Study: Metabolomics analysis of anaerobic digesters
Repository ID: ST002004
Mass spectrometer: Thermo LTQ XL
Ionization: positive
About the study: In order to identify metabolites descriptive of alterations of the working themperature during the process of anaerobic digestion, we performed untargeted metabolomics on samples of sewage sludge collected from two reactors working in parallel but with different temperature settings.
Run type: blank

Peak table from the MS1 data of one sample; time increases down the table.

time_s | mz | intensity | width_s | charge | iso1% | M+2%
555 | 242.030 | 9.4e3 | 9 | - | - | -
556 | 268.097 | 6.3e4 | 5 | - | - | -
556 | 98.975 | 4.6e4 | 15 | - | - | -
556 | 286.126 | 2.3e4 | 17 | - | - | -
556 | 288.119 | 1.6e4 | 7 | - | - | -
556 | 200.029 | 1.2e4 | 13 | - | - | -
557 | 204.141 | 3.6e4 | 135 | - | - | -
557 | 286.127 | 2.4e4 | 17 | - | - | -
557 | 240.999 | 1.6e4 | 6 | - | - | -
558 | 222.005 | 8.0e3 | 4 | - | - | -
559 | 175.001 | 3.6e4 | 57 | - | - | -
560 | 176.139 | 5.1e4 | 29 | - | - | -
560 | 247.166 | 1.7e4 | 20 | - | - | -
560 | 185.048 | 1.3e4 | 23 | - | - | -
560 | 60.057 | 8.4e3 | 12 | - | - | -
561 | 200.031 | 1.4e4 | 5 | - | - | -
561 | 200.014 | 1.2e4 | 16 | - | - | -
561 | 59.062 | 9.7e3 | 6 | - | - | -
561 | 455.348 | 8.1e3 | 6 | - | - | -
562 | 286.120 | 7.2e4 | 26 | - | - | -
562 | 157.974 | 5.1e4 | 59 | - | - | -
562 | 346.163 | 4.5e4 | 24 | - | - | -
562 | 59.059 | 3.5e4 | 12 | - | - | -
562 | 200.026 | 3.3e4 | 23 | - | - | -
562 | 200.018 | 2.7e4 | 16 | - | - | -
562 | 202.019 | 1.5e4 | 12 | - | - | -
562 | 346.080 | 1.4e4 | 19 | - | - | -
562 | 291.963 | 1.3e4 | 13 | - | - | -
562 | 300.024 | 9.3e3 | 9 | - | - | -
563 | 268.095 | 2.7e4 | 6 | - | - | -
563 | 140.004 | 1.7e4 | 8 | - | - | -
563 | 252.938 | 1.0e4 | 26 | - | - | -
563 | 184.062 | 9.4e3 | 7 | - | - | -
564 | 294.929 | 2.8e4 | 20 | - | - | -
564 | 199.180 | 1.8e4 | 7 | - | - | -
564 | 196.905 | 1.3e4 | 4 | - | - | -
564 | 194.782 | 9.2e3 | 20 | - | - | -
565 | 362.025 | 1.5e4 | 29 | - | - | -
565 | 422.004 | 1.5e4 | 20 | - | - | -
565 | 353.907 | 1.4e4 | 14 | - | - | -
565 | 257.942 | 1.3e4 | 38 | - | - | -
565 | 66.149 | 1.1e4 | 70 | - | - | -
566 | 170.128 | 7.8e4 | 28 | - | - | -
566 | 212.087 | 5.0e4 | 105 | - | - | -
566 | 358.961 | 2.6e4 | 32 | - | - | -
566 | 260.957 | 9.9e3 | 11 | - | - | -
567 | 255.939 | 4.4e4 | 88 | - | - | -
567 | 200.018 | 3.2e4 | 10 | 1 | 23 | -
567 | 254.938 | 2.8e4 | 13 | - | - | -
567 | 232.018 | 2.2e4 | 8 | - | - | -
567 | 288.202 | 8.4e3 | 11 | - | - | -
568 | 256.973 | 2.8e4 | 26 | - | - | -
568 | 269.106 | 1.5e4 | 15 | - | - | -
568 | 286.044 | 1.4e4 | 12 | - | - | -
568 | 236.945 | 1.2e4 | 16 | - | - | -
569 | 158.012 | 1.4e5 | 24 | - | - | -
569 | 114.091 | 1.6e4 | 12 | - | - | -
569 | 124.086 | 1.5e4 | 14 | - | - | -
570 | 192.141 | 1.3e5 | 61 | - | - | -
570 | 345.170 | 6.1e4 | 28 | - | - | -
570 | 200.018 | 2.8e4 | 18 | - | - | -
570 | 81.988 | 1.9e4 | 20 | - | - | -
570 | 290.512 | 1.3e4 | 5 | - | - | -
570 | 262.042 | 1.1e4 | 12 | - | - | -
570 | 286.089 | 1.0e4 | 11 | - | - | -
570 | 200.004 | 8.4e3 | 4 | - | - | -
571 | 79.989 | 3.7e5 | 3 | - | - | -
571 | 278.955 | 2.1e4 | 27 | - | - | -
571 | 327.070 | 1.3e4 | 14 | - | - | -
571 | 219.037 | 8.1e3 | 33 | - | - | -
572 | 214.084 | 2.2e4 | 11 | - | - | -
572 | 207.159 | 1.7e4 | 11 | - | - | -
572 | 164.103 | 1.6e4 | 12 | - | - | -
572 | 279.159 | 1.4e4 | 40 | - | - | -
573 | 166.113 | 1.1e4 | 17 | - | - | -
574 | 88.075 | 2.6e5 | 24 | - | - | -
574 | 98.975 | 4.8e4 | 8 | - | - | -
575 | 200.028 | 2.8e4 | 4 | - | - | -
575 | 194.781 | 1.1e4 | 6 | - | - | -
575 | 201.072 | 9.0e3 | 7 | - | - | -
576 | 158.012 | 1.3e5 | 15 | - | - | -
576 | 324.075 | 3.5e4 | 27 | - | - | -
576 | 166.051 | 1.5e4 | 19 | - | - | -
576 | 385.085 | 1.3e4 | 29 | - | - | -
576 | 278.921 | 1.2e4 | 7 | - | - | -
577 | 268.097 | 7.4e4 | 7 | - | - | -
577 | 288.117 | 3.9e4 | 33 | - | - | -
577 | 268.081 | 1.2e4 | 13 | - | - | -
577 | 270.099 | 1.1e4 | 13 | - | - | -
577 | 286.092 | 1.1e4 | 6 | - | - | -
577 | 98.965 | 1.0e4 | 32 | - | - | -
577 | 352.906 | 8.7e3 | 5 | - | - | -
577 | 200.031 | 1.4e4 | 17 | - | - | -
578 | 193.142 | 1.1e4 | 21 | - | - | -
578 | 291.964 | 1.0e4 | 5 | - | - | -
579 | 326.067 | 1.1e5 | 28 | - | - | -
579 | 81.520 | 1.1e4 | 5 | - | - | -
579 | 431.204 | 9.3e3 | 17 | - | - | -
580 | 154.977 | 1.8e4 | 17 | - | - | -
580 | 286.044 | 1.2e4 | 23 | - | - | -
580 | 124.086 | 1.2e4 | 22 | - | - | -
581 | 200.019 | 3.5e4 | 16 | - | - | -
581 | 324.086 | 8.6e3 | 8 | - | - | -
582 | 286.107 | 7.1e4 | 24 | - | - | -
582 | 196.905 | 1.1e4 | 12 | - | - | -
582 | 383.098 | 1.1e4 | 11 | - | - | -
583 | 286.120 | 7.1e4 | 20 | - | - | -
583 | 286.105 | 6.5e4 | 6 | - | - | -
583 | 98.975 | 3.8e4 | 8 | - | - | -
583 | 158.985 | 2.3e4 | 5 | - | - | -
583 | 310.091 | 1.7e4 | 26 | - | - | -
583 | 286.135 | 1.5e4 | 27 | - | - | -
583 | 234.945 | 9.7e3 | 21 | - | - | -
583 | 193.144 | 9.3e3 | 10 | - | - | -
584 | 165.109 | 1.9e5 | 22 | - | - | -
584 | 326.067 | 1.3e5 | 33 | - | - | -
584 | 286.099 | 2.9e4 | 23 | - | - | -
584 | 309.098 | 2.7e4 | 18 | - | - | -
584 | 146.093 | 2.1e4 | 19 | - | - | -
584 | 101.071 | 1.3e4 | 15 | - | - | -
584 | 158.987 | 1.3e4 | 12 | - | - | -
584 | 324.051 | 1.2e4 | 8 | - | - | -
584 | 167.110 | 1.1e4 | 10 | - | - | -
584 | 183.548 | 9.1e3 | 18 | - | - | -
585 | 268.099 | 5.6e4 | 7 | - | - | -
585 | 287.121 | 2.5e4 | 33 | - | - | -
585 | 220.021 | 2.1e4 | 8 | - | - | -
585 | 286.137 | 1.5e4 | 9 | - | - | -
585 | 200.031 | 1.3e4 | 9 | - | - | -
585 | 77.004 | 8.2e3 | 4 | - | - | -
585 | 162.989 | 1.3e4 | 60 | - | - | -
585 | 192.052 | 1.1e4 | 8 | - | - | -
586 | 165.109 | 2.0e5 | 18 | - | - | -
587 | 269.100 | 1.7e4 | 18 | - | - | -
588 | 309.098 | 2.7e4 | 15 | - | - | -
588 | 164.103 | 2.1e4 | 9 | - | - | -
588 | 104.107 | 1.5e4 | 6 | - | - | -
588 | 130.491 | 1.4e4 | 13 | - | - | -
588 | 554.210 | 8.4e3 | 6 | - | - | -
589 | 291.963 | 1.2e4 | 12 | - | - | -
589 | 208.558 | 1.0e4 | 5 | - | - | -
590 | 286.183 | 1.6e4 | 27 | - | - | -
590 | 223.010 | 1.2e4 | 28 | - | - | -
590 | 406.064 | 9.7e3 | 4 | - | - | -
590 | 200.005 | 8.3e3 | 20 | - | - | -
591 | 610.177 | 2.8e4 | 31 | - | - | -
591 | 114.091 | 2.3e4 | 12 | - | - | -
591 | 160.000 | 2.1e4 | 11 | - | - | -
591 | 257.967 | 1.6e4 | 48 | - | - | -
591 | 166.114 | 1.5e4 | 20 | - | - | -
591 | 386.078 | 1.5e4 | 14 | - | - | -
591 | 326.057 | 1.4e4 | 8 | - | - | -
591 | 185.048 | 1.4e4 | 42 | - | - | -
591 | 349.500 | 1.2e4 | 11 | - | - | -
591 | 124.087 | 8.5e3 | 10 | - | - | -
592 | 98.975 | 5.0e4 | 7 | - | - | -
592 | 278.046 | 1.2e4 | 32 | - | - | -
593 | 324.075 | 3.9e4 | 34 | - | - | -
593 | 305.590 | 1.2e4 | 5 | - | - | -
593 | 158.988 | 1.1e4 | 15 | - | - | -
593 | 185.059 | 9.4e3 | 9 | - | - | -
593 | 79.991 | 8.9e3 | 11 | - | - | -
593 | 263.178 | 2.0e4 | 10 | - | - | -
593 | 200.013 | 1.2e4 | 12 | - | - | -
594 | 268.103 | 1.8e5 | 82 | - | - | -
594 | 130.156 | 1.2e4 | 19 | - | - | -
595 | 118.086 | 8.4e4 | 11 | - | - | -
595 | 242.087 | 2.9e4 | 23 | - | - | -
595 | 278.955 | 1.3e4 | 7 | - | - | -
596 | 98.975 | 5.6e4 | 5 | - | - | -
596 | 288.117 | 4.9e4 | 35 | - | - | -
596 | 286.130 | 3.4e4 | 4 | - | - | -
596 | 240.999 | 1.6e4 | 49 | - | - | -
596 | 242.030 | 1.6e4 | 19 | - | - | -
596 | 270.099 | 1.5e4 | 14 | - | - | -
596 | 200.032 | 1.4e4 | 12 | - | - | -
596 | 201.020 | 9.7e3 | 7 | - | - | -
597 | 286.129 | 2.9e4 | 21 | - | - | -
597 | 327.071 | 1.5e4 | 12 | - | - | -
597 | 165.106 | 1.2e4 | 7 | - | - | -
597 | 324.046 | 1.2e4 | 8 | - | - | -
597 | 479.276 | 1.1e4 | 14 | - | - | -
597 | 268.083 | 9.3e3 | 8 | - | - | -
598 | 151.096 | 2.2e4 | 18 | - | - | -
599 | 211.505 | 3.9e4 | 27 | - | - | -
599 | 553.210 | 2.9e4 | 16 | - | - | -
599 | 196.901 | 1.7e4 | 40 | - | - | -
599 | 286.092 | 1.7e4 | 27 | - | - | -
599 | 198.950 | 1.6e4 | 16 | - | - | -
599 | 305.587 | 1.5e4 | 12 | - | - | -
599 | 130.491 | 1.2e4 | 11 | - | - | -
599 | 183.548 | 9.9e3 | 10 | - | - | -
599 | 218.996 | 9.6e3 | 11 | - | - | -
600 | 374.939 | 2.3e4 | 43 | - | - | -
600 | 353.907 | 1.4e4 | 30 | - | - | -
600 | 192.052 | 1.3e4 | 8 | - | - | -
600 | 324.053 | 9.7e3 | 7 | - | - | -
601 | 158.012 | 1.8e5 | 25 | - | - | -
601 | 268.098 | 5.4e4 | 6 | - | - | -
601 | 98.975 | 5.4e4 | 4 | - | - | -
601 | 124.024 | 2.8e4 | 22 | - | - | -
601 | 431.206 | 1.4e4 | 12 | - | - | -
601 | 149.023 | 8.5e3 | 23 | - | - | -
601 | 325.073 | 1.7e5 | 104 | - | - | -
601 | 286.107 | 7.7e4 | 19 | - | - | -
601 | 164.106 | 6.5e4 | 5 | - | - | -
601 | 200.027 | 3.7e4 | 9 | - | - | -
601 | 288.121 | 1.6e4 | 32 | - | - | -
601 | 422.038 | 1.5e4 | 12 | - | - | -
602 | 269.097 | 1.7e4 | 8 | - | - | -
602 | 269.105 | 1.6e4 | 25 | - | - | -
602 | 166.113 | 1.4e4 | 28 | - | - | -
602 | 164.119 | 1.4e4 | 9 | - | - | -
602 | 324.041 | 1.2e4 | 20 | - | - | -
602 | 291.964 | 9.1e3 | 10 | - | - | -
602 | 98.965 | 8.0e3 | 7 | - | - | -
603 | 193.142 | 1.0e4 | 11 | - | - | -
603 | 184.062 | 8.9e3 | 10 | - | - | -
603 | 243.287 | 8.0e3 | 8 | - | - | -
604 | 241.093 | 1.6e4 | 27 | - | - | -
604 | 219.036 | 1.2e4 | 6 | - | - | -
604 | 139.991 | 1.2e4 | 15 | - | - | -
605 | 104.107 | 1.1e4 | 6 | - | - | -
606 | 262.516 | 1.1e4 | 8 | - | - | -
606 | 594.203 | 8.3e3 | 10 | - | - | -
607 | 268.096 | 6.8e4 | 10 | - | - | -
607 | 81.520 | 1.5e4 | 28 | - | - | -
607 | 527.193 | 1.1e4 | 16 | - | - | -
607 | 139.987 | 1.1e4 | 35 | - | - | -
608 | 165.109 | 2.0e5 | 4 | - | - | -
608 | 269.099 | 2.1e4 | 4 | - | - | -
608 | 167.110 | 9.5e3 | 10 | - | - | -
608 | 146.094 | 1.6e4 | 12 | - | - | -
608 | 256.952 | 1.3e4 | 27 | - | - | -
608 | 260.957 | 1.1e4 | 18 | - | - | -
608 | 120.966 | 9.7e3 | 9 | - | - | -
608 | 328.064 | 9.6e3 | 9 | - | - | -
608 | 196.906 | 8.1e3 | 15 | - | - | -
609 | 289.113 | 3.1e4 | 31 | - | - | -
609 | 309.099 | 3.1e4 | 23 | - | - | -
609 | 269.099 | 2.1e4 | 39 | - | - | -
609 | 278.045 | 1.7e4 | 15 | - | - | -
609 | 286.086 | 1.2e4 | 8 | - | - | -
610 | 240.090 | 1.8e5 | 24 | - | - | -
610 | 193.143 | 1.0e4 | 12 | - | - | -
610 | 284.011 | 8.3e3 | 6 | - | - | -
611 | 79.989 | 3.5e5 | 4 | 1 | 2 | -
611 | 165.050 | 9.7e4 | 77 | - | - | -
611 | 183.047 | 9.0e4 | 37 | - | - | -
611 | 98.975 | 5.6e4 | 11 | - | - | -
611 | 200.019 | 3.3e4 | 16 | - | - | -
611 | 242.030 | 1.5e4 | 4 | - | - | -
611 | 383.098 | 9.6e3 | 19 | - | - | -
612 | 165.109 | 2.1e5 | 9 | 1 | 6 | -
612 | 124.087 | 1.2e4 | 11 | - | - | -
613 | 326.067 | 1.1e5 | 24 | - | - | -
613 | 164.122 | 1.1e4 | 7 | - | - | -
614 | 242.527 | 1.3e4 | 22 | - | - | -
614 | 200.004 | 1.1e4 | 5 | - | - | -
614 | 422.004 | 1.0e4 | 7 | - | - | -
614 | 278.955 | 8.3e3 | 7 | - | - | -
614 | 130.161 | 8.1e3 | 9 | - | - | -
615 | 99.091 | 4.6e4 | 32 | - | - | -
615 | 131.163 | 1.5e4 | 5 | - | - | -
615 | 164.119 | 1.2e4 | 7 | - | - | -
616 | 200.018 | 3.0e4 | 26 | - | - | -
616 | 305.588 | 2.5e4 | 18 | - | - | -
616 | 211.518 | 1.7e4 | 19 | - | - | -
616 | 386.078 | 1.0e4 | 12 | - | - | -
616 | 164.107 | 5.9e4 | 10 | - | - | -
616 | 98.975 | 5.8e4 | 10 | - | - | -
616 | 288.117 | 5.6e4 | 15 | - | - | -
616 | 130.491 | 1.7e4 | 9 | - | - | -
616 | 269.103 | 1.5e4 | 5 | - | - | -
616 | 176.996 | 1.3e4 | 16 | - | - | -
616 | 164.095 | 9.8e3 | 4 | - | - | -
616 | 315.964 | 8.1e3 | 5 | - | - | -
617 | 164.103 | 2.2e4 | 38 | - | - | -
617 | 256.946 | 1.4e4 | 15 | - | - | -
617 | 124.024 | 1.2e4 | 10 | - | - | -
617 | 196.902 | 1.1e4 | 9 | - | - | -
617 | 342.984 | 9.4e3 | 9 | - | - | -
618 | 289.113 | 4.4e4 | 11 | - | - | -
618 | 98.965 | 1.3e4 | 8 | - | - | -
618 | 242.029 | 1.2e4 | 6 | - | - | -
618 | 184.062 | 8.5e3 | 14 | - | - | -
619 | 193.143 | 1.2e4 | 10 | - | - | -
620 | 286.098 | 3.2e4 | 34 | - | - | -
620 | 146.093 | 2.2e4 | 12 | - | - | -
620 | 208.557 | 2.0e4 | 49 | - | - | -
620 | 200.032 | 1.5e4 | 18 | - | - | -
620 | 268.082 | 1.3e4 | 13 | - | - | -
620 | 199.941 | 8.0e3 | 12 | - | - | -
621 | 164.117 | 2.8e4 | 11 | - | - | -
621 | 353.908 | 1.6e4 | 27 | - | - | -
621 | 185.059 | 9.8e3 | 8 | - | - | -
621 | 242.528 | 8.3e3 | 6 | - | - | -
622 | 288.117 | 5.3e4 | 6 | - | - | -
622 | 349.500 | 1.3e4 | 8 | - | - | -
623 | 194.917 | 9.1e3 | 11 | - | - | -
624 | 269.097 | 1.6e4 | 5 | - | - | -
624 | 164.103 | 2.5e4 | 14 | - | - | -
624 | 164.116 | 2.4e4 | 4 | - | - | -
624 | 192.052 | 1.7e4 | 31 | - | - | -
624 | 555.205 | 1.5e4 | 22 | - | - | -
624 | 139.991 | 1.5e4 | 29 | - | - | -
624 | 286.137 | 1.3e4 | 6 | - | - | -
624 | 218.996 | 1.2e4 | 11 | - | - | -
624 | 257.942 | 1.2e4 | 18 | - | - | -
624 | 435.250 | 1.1e4 | 5 | - | - | -
624 | 594.207 | 9.3e3 | 9 | - | - | -
624 | 324.052 | 9.1e3 | 10 | - | - | -
625 | 286.130 | 3.0e4 | 6 | - | - | -
625 | 186.043 | 2.9e4 | 30 | - | - | -
625 | 320.523 | 1.4e4 | 13 | - | - | -
625 | 218.974 | 1.3e4 | 15 | - | - | -
625 | 201.020 | 1.3e4 | 11 | - | - | -
625 | 241.049 | 1.1e4 | 11 | - | - | -
625 | 324.049 | 9.8e3 | 14 | - | - | -
625 | 109.978 | 9.1e3 | 4 | - | - | -
626 | 60.044 | 2.4e5 | 104 | - | - | -
626 | 286.107 | 1.0e5 | 25 | - | - | -
626 | 200.019 | 4.5e4 | 4 | - | - | -
626 | 241.999 | 9.5e3 | 11 | - | - | -
627 | 200.027 | 3.9e4 | 21 | - | - | -
627 | 290.500 | 3.0e4 | 14 | - | - | -
627 | 232.031 | 9.4e3 | 11 | - | - | -
627 | 143.018 | 8.7e3 | 4 | - | - | -
628 | 98.975 | 6.0e4 | 7 | - | - | -
628 | 286.129 | 3.8e4 | 11 | - | - | -
628 | 222.005 | 1.0e4 | 14 | - | - | -
628 | 176.996 | 8.4e3 | 4 | - | - | -
629 | 165.109 | 2.5e5 | 33 | - | - | -
629 | 199.039 | 1.3e5 | 55 | - | - | -
629 | 143.994 | 1.9e4 | 47 | - | - | -
629 | 235.944 | 1.3e4 | 7 | - | - | -
629 | 339.484 | 1.1e4 | 5 | - | - | -
629 | 352.907 | 1.0e4 | 15 | - | - | -
629 | 291.964 | 1.0e4 | 6 | - | - | -
630 | 326.067 | 1.0e5 | 26 | - | - | -
630 | 164.140 | 1.4e4 | 34 | - | - | -
630 | 196.901 | 1.2e4 | 7 | - | - | -
630 | 242.030 | 1.2e4 | 13 | - | - | -
631 | 124.024 | 1.9e4 | 15 | - | - | -
631 | 448.142 | 2.1e4 | 14 | - | - | -
631 | 305.589 | 2.0e4 | 20 | - | - | -
631 | 211.509 | 1.2e4 | 5 | - | - | -
631 | 149.023 | 9.9e3 | 7 | - | - | -
631 | 252.938 | 8.1e3 | 9 | - | - | -
632 | 286.098 | 3.9e4 | 11 | - | - | -
632 | 286.183 | 1.8e4 | 30 | - | - | -
632 | 118.086 | 1.7e4 | 4 | - | - | -
632 | 146.099 | 1.5e4 | 64 | - | - | -
632 | 153.521 | 1.1e4 | 19 | - | - | -
632 | 346.170 | 8.8e3 | 6 | - | - | -
633 | 286.121 | 9.2e4 | 34 | - | - | -
633 | 269.106 | 2.8e4 | 24 | - | - | -
633 | 236.945 | 1.4e4 | 94 | - | - | -
633 | 194.117 | 9.3e3 | 16 | - | - | -
633 | 200.105 | 8.7e3 | 20 | - | - | -
633 | 77.004 | 8.6e3 | 10 | - | - | -
634 | 164.104 | 3.8e4 | 6 | - | - | -
634 | 200.031 | 1.8e4 | 9 | - | - | -
634 | 166.114 | 1.5e4 | 8 | - | - | -
634 | 287.109 | 1.5e4 | 4 | - | - | -
635 | 201.072 | 1.2e4 | 21 | - | - | -
635 | 197.955 | 1.0e4 | 11 | - | - | -
636 | 610.181 | 2.9e4 | 11 | - | - | -
636 | 266.157 | 2.7e4 | 10 | - | - | -
636 | 374.939 | 2.7e4 | 43 | - | - | -
636 | 114.091 | 2.2e4 | 26 | - | - | -
636 | 183.548 | 1.9e4 | 7 | - | - | -
636 | 386.078 | 1.6e4 | 11 | - | - | -
636 | 402.047 | 1.5e4 | 19 | - | - | -
636 | 325.060 | 1.4e4 | 12 | - | - | -
636 | 158.001 | 1.0e4 | 7 | - | - | -
636 | 157.999 | 8.3e3 | 11 | - | - | -
637 | 288.117 | 6.3e4 | 16 | - | - | -
637 | 324.076 | 4.1e4 | 12 | - | - | -
637 | 200.019 | 3.7e4 | 18 | - | - | -
637 | 328.064 | 1.5e4 | 10 | - | - | -
637 | 286.088 | 1.5e4 | 11 | - | - | -
638 | 211.505 | 3.2e4 | 12 | - | - | -
638 | 324.044 | 1.6e4 | 10 | - | - | -
638 | 139.991 | 1.5e4 | 30 | - | - | -
638 | 450.221 | 8.0e3 | 9 | - | - | -
639 | 268.096 | 6.7e4 | 11 | - | - | -
639 | 286.098 | 4.7e4 | 14 | - | - | -
639 | 270.505 | 2.4e4 | 24 | - | - | -
639 | 146.094 | 2.1e4 | 11 | - | - | -
639 | 422.037 | 1.9e4 | 17 | - | - | -
639 | 324.050 | 1.2e4 | 6 | - | - | -
639 | 184.062 | 9.9e3 | 7 | - | - | -
639 | 164.113 | 6.4e4 | 12 | - | - | -
639 | 170.128 | 3.0e4 | 6 | - | - | -
639 | 158.985 | 2.7e4 | 23 | - | - | -
639 | 240.987 | 2.5e4 | 47 | - | - | -
639 | 385.086 | 2.5e4 | 48 | - | - | -
639 | 167.048 | 2.2e4 | 39 | - | - | -
639 | 317.989 | 1.6e4 | 11 | - | - | -
